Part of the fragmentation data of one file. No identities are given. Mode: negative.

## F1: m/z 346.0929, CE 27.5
productMz: [61.987, 69.974, 69.978, 148.015, 225.792, 270.157, 314.145, 320.970]
I: [47, 100, 48, 38, 25, 63, 40, 26]

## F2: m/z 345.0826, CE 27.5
productMz: [71.049, 97.028, 139.039, 345.083]
I: [8, 13, 100, 8]

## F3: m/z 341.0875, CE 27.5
productMz: [59.012, 71.013, 91.054, 107.049, 135.044, 136.047, 179.034, 341.084]
I: [5, 5, 9, 4, 100, 4, 28, 7]

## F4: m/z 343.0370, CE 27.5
productMz: [59.013, 201.025, 202.027]
I: [46, 100, 8]

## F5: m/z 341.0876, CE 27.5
productMz: [59.013, 71.012, 89.023, 101.023, 113.023, 119.034, 135.044, 179.034, 341.088]
I: [16, 11, 12, 8, 6, 4, 100, 88, 7]

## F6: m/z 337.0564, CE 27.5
productMz: [109.028, 111.008, 119.049, 125.023, 137.023, 139.003, 141.018, 153.018, 154.998, 163.039, 165.019, 177.018, 191.054, 337.056]
I: [27, 41, 31, 70, 31, 32, 35, 100, 29, 47, 46, 36, 24, 33]

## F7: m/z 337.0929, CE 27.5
productMz: [85.028, 93.033, 191.055]
I: [8, 5, 100]

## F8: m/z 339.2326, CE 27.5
productMz: [163.112, 164.115, 339.233]
I: [100, 5, 34]

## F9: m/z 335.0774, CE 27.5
productMz: [93.033, 111.044, 133.029, 134.037, 135.044, 136.047, 137.024, 161.023, 179.000, 179.034, 180.037, 335.077]
I: [11, 5, 7, 5, 100, 5, 7, 23, 6, 88, 4, 28]

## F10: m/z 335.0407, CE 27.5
productMz: [71.049, 95.049, 97.028, 125.023, 139.039, 169.014, 183.029, 184.032]
I: [8, 16, 26, 6, 51, 13, 100, 4]

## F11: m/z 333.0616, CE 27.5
productMz: [97.028, 121.028, 137.023, 165.018, 166.022, 197.045, 301.035]
I: [10, 10, 35, 100, 4, 39, 7]

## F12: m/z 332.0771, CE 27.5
productMz: [55.966, 59.013, 61.987, 71.013, 92.085, 121.029, 172.919]
I: [28, 42, 100, 32, 32, 36, 38]

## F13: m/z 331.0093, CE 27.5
productMz: [63.023, 65.002, 95.013, 107.013, 123.008, 137.023, 151.003, 165.018, 178.998, 219.029, 231.029, 259.024, 303.015, 331.009]
I: [10, 17, 17, 19, 68, 13, 94, 13, 100, 10, 11, 17, 34, 71]

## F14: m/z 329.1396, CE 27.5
productMz: [121.028, 147.044, 150.031, 158.036, 159.044, 160.052, 161.060, 163.039, 164.047, 173.060, 175.076, 177.055, 178.062, 329.139]
I: [11, 9, 17, 13, 37, 87, 32, 17, 14, 11, 68, 19, 11, 100]

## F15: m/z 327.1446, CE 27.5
productMz: [59.012, 71.013, 72.992, 85.028, 89.023, 95.013, 101.023, 113.023, 119.034, 121.101, 163.112, 165.091, 179.056, 207.102]
I: [92, 62, 5, 16, 63, 5, 28, 31, 22, 100, 13, 27, 7, 9]

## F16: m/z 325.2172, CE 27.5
productMz: [149.096, 150.100, 163.112, 164.115, 183.011, 325.218]
I: [93, 5, 100, 6, 37, 81]

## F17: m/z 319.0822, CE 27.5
productMz: [83.049, 93.033, 111.044, 117.034, 119.049, 120.052, 137.023, 145.029, 155.034, 163.039, 164.043, 319.082]
I: [6, 37, 11, 7, 100, 4, 23, 22, 23, 96, 5, 13]

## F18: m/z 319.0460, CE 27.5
productMz: [71.049, 95.049, 97.028, 109.028, 115.039, 139.039, 140.042, 153.018, 165.018, 167.034, 183.029]
I: [12, 26, 35, 20, 5, 80, 4, 27, 13, 8, 100]

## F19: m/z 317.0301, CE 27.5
productMz: [121.028, 137.023, 165.018, 166.022, 317.030]
I: [5, 21, 100, 4, 9]

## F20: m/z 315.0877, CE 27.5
productMz: [79.018, 85.028, 87.007, 145.065, 151.003, 167.034, 171.045, 172.052, 173.060, 215.071, 255.066, 287.020, 300.027, 315.088]
I: [13, 15, 46, 37, 17, 11, 14, 12, 17, 100, 52, 10, 17, 48]

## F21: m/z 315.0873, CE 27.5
productMz: [79.018, 85.028, 87.007, 120.995, 145.065, 151.003, 167.034, 171.044, 173.060, 215.071, 255.066, 271.024, 287.020, 315.087]
I: [14, 16, 48, 12, 35, 24, 12, 19, 19, 100, 58, 13, 14, 46]

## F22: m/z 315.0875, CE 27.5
productMz: [81.033, 93.033, 95.049, 97.028, 99.044, 119.049, 123.044, 125.023, 137.060, 165.055, 167.034, 189.055, 209.045, 315.087]
I: [19, 7, 21, 7, 10, 12, 19, 23, 22, 11, 57, 7, 25, 100]

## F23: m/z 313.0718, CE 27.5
productMz: [119.049, 121.028, 148.052, 163.076, 179.071, 181.065, 193.050, 207.066, 225.055, 313.072]
I: [5, 100, 7, 13, 13, 4, 5, 11, 7, 14]

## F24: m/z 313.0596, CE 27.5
productMz: [96.959, 173.081, 233.103, 313.060]
I: [100, 7, 12, 24]

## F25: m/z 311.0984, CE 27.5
productMz: [59.012, 71.012, 72.992, 73.028, 85.028, 89.023, 99.008, 101.023, 113.023, 131.034, 149.045, 161.044, 191.055, 279.067]
I: [90, 59, 4, 26, 6, 100, 59, 62, 7, 16, 47, 7, 26, 7]

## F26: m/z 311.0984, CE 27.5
productMz: [59.012, 71.013, 73.028, 83.013, 85.028, 89.023, 99.008, 101.023, 113.023, 131.034, 149.044, 179.034, 186.068, 191.056]
I: [85, 58, 28, 5, 9, 100, 47, 41, 7, 12, 33, 5, 5, 16]

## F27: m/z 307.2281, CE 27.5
productMz: [59.012, 71.012, 166.886, 307.228]
I: [1, 1, 1, 100]

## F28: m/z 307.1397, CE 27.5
productMz: [58.005, 59.013, 71.013, 85.028, 89.023, 99.080, 101.023, 113.023, 119.034, 127.075, 145.086, 307.140]
I: [3, 44, 24, 6, 21, 24, 15, 9, 9, 3, 67, 100]

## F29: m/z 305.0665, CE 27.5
productMz: [57.033, 109.028, 111.044, 123.008, 125.023, 137.023, 139.039, 164.011, 165.018, 167.034, 179.034, 219.066, 221.045, 305.066]
I: [6, 15, 5, 7, 100, 28, 20, 7, 22, 26, 17, 16, 7, 35]

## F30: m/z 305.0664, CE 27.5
productMz: [57.033, 109.028, 123.008, 125.023, 137.023, 139.039, 164.011, 165.018, 167.034, 179.034, 219.066, 221.045, 261.077, 305.066]
I: [8, 17, 6, 100, 31, 22, 7, 23, 22, 23, 17, 10, 6, 66]

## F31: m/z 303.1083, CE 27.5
productMz: [57.033, 59.012, 71.013, 72.992, 75.008, 89.023, 97.065, 112.987, 117.018, 125.023, 142.998, 165.017, 174.015, 177.019]
I: [42, 59, 32, 29, 27, 53, 29, 38, 43, 100, 87, 31, 27, 68]

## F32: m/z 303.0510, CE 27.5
productMz: [65.002, 83.013, 107.013, 125.023, 151.003, 151.039, 177.018, 303.050]
I: [12, 5, 15, 10, 82, 100, 4, 16]

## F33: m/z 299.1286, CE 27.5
productMz: [79.018, 137.060, 145.029, 149.060, 167.070, 193.050, 195.065, 196.069, 267.102, 271.024, 299.128]
I: [5, 4, 9, 7, 10, 18, 100, 5, 18, 7, 12]

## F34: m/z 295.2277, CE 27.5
productMz: [59.012, 171.102, 172.106, 277.217, 278.221, 295.228]
I: [3, 38, 2, 48, 3, 100]

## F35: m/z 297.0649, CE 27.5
productMz: [59.012, 89.023, 96.959, 217.108, 297.065]
I: [6, 4, 100, 9, 25]

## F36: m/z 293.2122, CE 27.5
productMz: [59.012, 71.012, 89.023, 109.064, 161.045, 183.138, 195.139, 211.133, 221.154, 223.134, 256.131, 265.217, 275.202, 293.212]
I: [3, 3, 2, 2, 2, 30, 12, 9, 2, 10, 2, 2, 17, 100]

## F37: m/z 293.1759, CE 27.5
productMz: [71.013, 177.091, 192.115, 205.123, 220.146, 221.154, 222.158, 236.105, 237.109, 293.176]
I: [9, 6, 7, 8, 50, 100, 6, 69, 5, 9]

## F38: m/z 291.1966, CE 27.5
productMz: [73.028, 291.197]
I: [57, 100]

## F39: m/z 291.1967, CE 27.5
productMz: [59.013, 71.049, 97.065, 111.080, 121.029, 181.123, 195.138, 207.138, 219.138, 235.170, 247.206, 273.186, 291.196]
I: [4, 30, 9, 2, 1, 2, 1, 3, 5, 3, 3, 2, 100]

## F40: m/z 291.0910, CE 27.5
productMz: [74.989, 93.000, 149.009, 161.063, 192.981, 206.996, 209.012, 217.072, 225.007, 275.060, 289.075, 291.091]
I: [1, 1, 2, 1, 1, 1, 5, 2, 1, 1, 2, 100]

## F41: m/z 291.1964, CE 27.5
productMz: [57.033, 59.012, 83.049, 95.049, 111.080, 113.096, 137.095, 167.107, 177.128, 179.107, 195.138, 247.208, 273.186, 291.196]
I: [2, 4, 1, 1, 14, 1, 1, 2, 3, 2, 10, 3, 1, 100]

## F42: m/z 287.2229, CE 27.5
productMz: [57.033, 83.049, 99.080, 125.023, 129.091, 141.128, 155.143, 161.023, 241.216, 269.212, 285.207, 287.223]
I: [1, 1, 2, 2, 1, 2, 1, 1, 1, 4, 2, 100]

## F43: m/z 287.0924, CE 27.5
productMz: [57.033, 93.033, 95.049, 105.033, 119.049, 124.015, 125.023, 137.060, 139.039, 161.024, 166.027, 181.050, 193.050, 287.092]
I: [8, 12, 12, 5, 11, 7, 41, 23, 22, 14, 6, 100, 6, 50]

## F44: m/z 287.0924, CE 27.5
productMz: [57.033, 93.033, 95.049, 105.033, 119.049, 124.015, 125.023, 137.060, 139.039, 161.024, 166.027, 181.050, 193.050, 287.092]
I: [8, 12, 12, 5, 11, 7, 41, 23, 22, 14, 6, 100, 6, 50]

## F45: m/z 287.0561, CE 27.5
productMz: [57.033, 83.013, 105.033, 125.023, 161.024, 177.055, 269.046, 287.056]
I: [14, 4, 4, 100, 36, 5, 5, 14]

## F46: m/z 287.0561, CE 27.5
productMz: [57.033, 125.023, 149.024, 161.024, 227.034, 229.014, 269.045, 287.055]
I: [15, 100, 7, 29, 5, 4, 18, 17]

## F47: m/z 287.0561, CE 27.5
productMz: [57.033, 105.033, 125.023, 161.024, 177.055, 287.056]
I: [17, 5, 100, 34, 6, 8]

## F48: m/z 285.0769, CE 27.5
productMz: [65.002, 77.038, 79.018, 93.033, 97.028, 119.049, 121.028, 165.018, 179.034, 191.034, 285.077]
I: [4, 11, 30, 13, 9, 83, 31, 66, 6, 9, 100]

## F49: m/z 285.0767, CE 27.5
productMz: [65.002, 78.958, 97.028, 119.049, 121.028, 149.995, 165.018, 183.029, 242.059, 269.046, 270.053, 285.077]
I: [17, 11, 10, 100, 5, 5, 43, 4, 4, 6, 6, 69]

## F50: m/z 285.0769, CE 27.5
productMz: [77.038, 79.018, 93.033, 97.028, 119.049, 121.028, 165.018, 179.034, 187.039, 191.034, 285.077]
I: [7, 28, 9, 7, 70, 31, 70, 5, 4, 6, 100]

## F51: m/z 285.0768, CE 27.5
productMz: [65.002, 71.049, 97.028, 139.039, 145.029, 165.018, 285.077]
I: [5, 14, 9, 100, 20, 12, 6]

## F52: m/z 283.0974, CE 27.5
productMz: [79.018, 107.013, 108.020, 135.008, 135.044, 136.016, 153.055, 163.003, 164.011, 179.034, 240.078, 267.067, 268.074, 283.097]
I: [3, 4, 3, 6, 2, 25, 3, 2, 21, 4, 3, 2, 8, 100]

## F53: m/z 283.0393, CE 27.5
productMz: [72.008, 74.023, 79.956, 116.049, 142.065, 143.069, 159.092, 203.082, 222.022, 283.039]
I: [9, 13, 48, 37, 100, 5, 7, 35, 32, 48]

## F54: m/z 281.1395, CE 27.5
productMz: [59.012, 71.049, 73.028, 87.007, 161.096, 161.133, 187.112, 188.116, 189.091, 205.123, 219.139]
I: [100, 5, 5, 20, 32, 6, 66, 5, 9, 6, 19]

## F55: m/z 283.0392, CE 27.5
productMz: [72.008, 74.023, 79.956, 116.049, 142.065, 143.069, 159.092, 203.082, 222.022, 238.018, 241.004, 283.039]
I: [6, 8, 30, 24, 69, 4, 5, 31, 37, 4, 3, 100]

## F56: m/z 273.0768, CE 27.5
productMz: [81.033, 83.012, 93.033, 119.049, 123.044, 125.023, 151.003, 167.034, 168.037, 189.055, 273.077]
I: [33, 10, 5, 31, 42, 15, 5, 100, 4, 5, 77]

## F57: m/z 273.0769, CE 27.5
productMz: [57.033, 65.002, 81.033, 83.013, 123.044, 125.023, 273.077]
I: [15, 6, 9, 8, 13, 100, 22]

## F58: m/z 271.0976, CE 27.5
productMz: [65.002, 124.016, 139.039, 152.011, 165.018, 256.074, 271.098]
I: [4, 41, 11, 88, 9, 10, 100]

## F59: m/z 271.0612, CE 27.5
productMz: [57.033, 83.013, 125.023, 145.029, 271.060]
I: [9, 11, 100, 16, 5]

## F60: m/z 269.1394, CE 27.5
productMz: [59.013, 68.997, 165.128, 171.044, 207.138, 209.118, 225.149, 251.129, 269.140]
I: [100, 9, 7, 48, 19, 19, 9, 6, 69]

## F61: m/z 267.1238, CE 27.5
productMz: [59.013, 223.134]
I: [100, 42]

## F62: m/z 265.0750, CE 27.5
productMz: [96.959, 265.075]
I: [100, 30]

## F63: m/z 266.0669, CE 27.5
productMz: [118.029, 136.039, 146.060]
I: [11, 100, 8]

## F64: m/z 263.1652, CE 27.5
productMz: [59.012, 81.033, 179.143, 219.175, 220.179, 221.154, 263.165]
I: [4, 33, 5, 100, 7, 15, 76]

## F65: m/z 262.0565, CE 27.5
productMz: [59.012, 71.013, 85.028, 96.044, 97.028, 99.008, 113.023, 115.038, 128.034, 129.018, 140.034, 141.019, 158.045, 200.056]
I: [6, 5, 65, 100, 13, 5, 5, 7, 7, 22, 11, 6, 22, 6]

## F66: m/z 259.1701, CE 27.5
productMz: [107.049, 109.028, 122.036, 123.045, 135.044, 136.052, 137.060, 148.052, 149.060, 151.039, 175.076, 189.091, 244.146, 259.170]
I: [3, 2, 11, 2, 38, 27, 14, 9, 8, 3, 3, 4, 11, 100]

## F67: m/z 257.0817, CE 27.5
productMz: [65.002, 81.033, 122.036, 125.023, 151.003, 156.057, 169.065, 171.081, 173.060, 195.081, 213.092, 214.095, 239.071, 257.082]
I: [2, 13, 7, 7, 5, 3, 2, 5, 7, 2, 40, 3, 4, 100]

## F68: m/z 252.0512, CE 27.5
productMz: [71.013, 93.033, 115.003, 118.029, 136.039, 137.023, 137.043, 164.071, 208.061, 252.051]
I: [8, 20, 13, 17, 100, 5, 5, 8, 5, 20]

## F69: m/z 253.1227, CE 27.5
productMz: [57.033, 59.013, 79.018, 79.054, 87.044, 121.065, 147.044, 155.085, 183.081, 196.088, 200.084, 211.112, 237.092, 253.123]
I: [41, 6, 7, 6, 12, 9, 5, 4, 10, 4, 6, 10, 4, 100]

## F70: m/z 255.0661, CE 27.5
productMz: [65.002, 68.997, 83.013, 107.013, 145.065, 151.003, 169.065, 171.044, 172.052, 183.081, 187.076, 211.076, 213.055, 255.066]
I: [13, 2, 7, 15, 7, 30, 5, 19, 3, 4, 4, 15, 4, 100]

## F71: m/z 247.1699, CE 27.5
productMz: [71.013, 184.001, 231.138, 247.170]
I: [1, 2, 1, 100]

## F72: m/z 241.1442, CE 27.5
productMz: [83.049, 97.065, 111.080, 165.128, 166.131, 197.154, 209.118, 241.144]
I: [5, 12, 9, 100, 8, 21, 6, 8]

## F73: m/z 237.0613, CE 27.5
productMz: [85.028, 87.008, 129.018]
I: [6, 100, 11]

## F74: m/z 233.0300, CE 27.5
productMz: [57.033, 59.013, 67.018, 71.013, 83.013, 85.028, 93.033, 111.007, 129.018, 173.045]
I: [4, 100, 8, 20, 5, 5, 23, 8, 10, 19]

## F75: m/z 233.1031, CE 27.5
productMz: [59.013, 74.989, 134.993, 149.009, 150.008, 161.063, 217.072, 218.073, 233.103]
I: [4, 7, 8, 72, 5, 4, 100, 11, 96]

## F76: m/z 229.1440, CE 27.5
productMz: [167.143, 168.147, 211.133, 212.136, 229.144]
I: [32, 2, 27, 2, 100]

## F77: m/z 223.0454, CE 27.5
productMz: [57.033, 59.012, 71.013, 72.992, 75.008, 83.013, 85.028, 87.007, 101.023, 111.008, 129.018, 147.029, 205.035, 223.045]
I: [19, 14, 14, 8, 6, 11, 100, 8, 11, 41, 26, 7, 28, 30]

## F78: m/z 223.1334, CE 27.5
productMz: [59.012, 223.133]
I: [100, 14]

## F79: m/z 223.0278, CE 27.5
productMz: [59.966, 61.987, 74.989, 93.000, 149.009, 150.008, 150.988, 206.996, 223.028]
I: [1, 2, 16, 9, 13, 1, 1, 5, 100]

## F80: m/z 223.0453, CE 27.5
productMz: [57.033, 59.012, 71.013, 75.007, 83.012, 85.028, 87.007, 101.023, 111.008, 129.018, 193.014, 205.034, 208.037, 223.044]
I: [20, 15, 19, 11, 13, 100, 11, 15, 44, 27, 9, 32, 9, 30]

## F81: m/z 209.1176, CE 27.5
productMz: [59.012, 61.987, 121.028, 165.128, 209.117]
I: [100, 5, 42, 5, 18]

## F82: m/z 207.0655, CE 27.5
productMz: [105.033, 133.028, 177.018, 192.042, 193.045, 207.066]
I: [5, 38, 13, 100, 8, 18]

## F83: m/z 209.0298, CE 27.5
productMz: [57.033, 59.012, 71.013, 72.992, 85.028, 89.023, 111.008, 129.018, 133.013, 147.029, 191.019, 209.029]
I: [8, 7, 18, 5, 100, 8, 4, 8, 11, 5, 28, 32]

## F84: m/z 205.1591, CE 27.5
productMz: [164.071, 189.128, 205.159]
I: [1, 2, 100]

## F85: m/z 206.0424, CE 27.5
productMz: [59.012, 71.012, 72.016, 72.992, 75.007, 87.007, 99.008, 115.002, 116.006, 130.998, 144.004, 145.013, 192.042, 206.042]
I: [73, 56, 30, 52, 36, 74, 21, 36, 42, 100, 24, 61, 22, 28]

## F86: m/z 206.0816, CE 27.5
productMz: [58.028, 59.012, 70.028, 72.008, 79.956, 91.054, 135.044, 147.044, 164.071, 165.074, 177.018, 192.042, 206.081]
I: [36, 4, 13, 6, 4, 5, 5, 40, 100, 5, 9, 12, 36]

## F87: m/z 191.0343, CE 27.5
productMz: [85.028, 87.008, 93.033, 111.008, 121.028, 122.032, 127.039, 147.044, 191.035]
I: [23, 9, 6, 10, 100, 5, 5, 6, 7]

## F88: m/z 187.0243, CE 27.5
productMz: [55.018, 68.997, 71.013, 83.013, 99.008, 99.044, 115.039, 125.023, 125.096, 127.003, 143.034, 144.029, 169.014, 187.024]
I: [7, 9, 35, 10, 34, 41, 9, 100, 15, 16, 8, 7, 7, 22]

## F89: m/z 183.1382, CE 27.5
productMz: [168.005, 183.138]
I: [1, 100]

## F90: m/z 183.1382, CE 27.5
productMz: [59.012, 65.013, 111.007, 121.065, 124.015, 139.002, 139.076, 139.112, 143.048, 156.056, 157.051, 164.982, 168.005, 183.138]
I: [1, 1, 1, 1, 1, 1, 1, 1, 1, 1, 1, 1, 1, 100]

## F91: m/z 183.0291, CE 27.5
productMz: [71.013, 72.992, 83.013, 110.000, 111.008, 123.007, 124.016, 127.003, 136.987, 139.003, 140.010, 154.998, 168.005, 183.029]
I: [1, 1, 1, 1, 8, 1, 4, 4, 6, 9, 13, 1, 16, 100]

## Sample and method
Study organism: Morella rubra
MS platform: Q Exactive
Title: Reference metabolome of Morella rubra, several tissues, redundant spectra removed
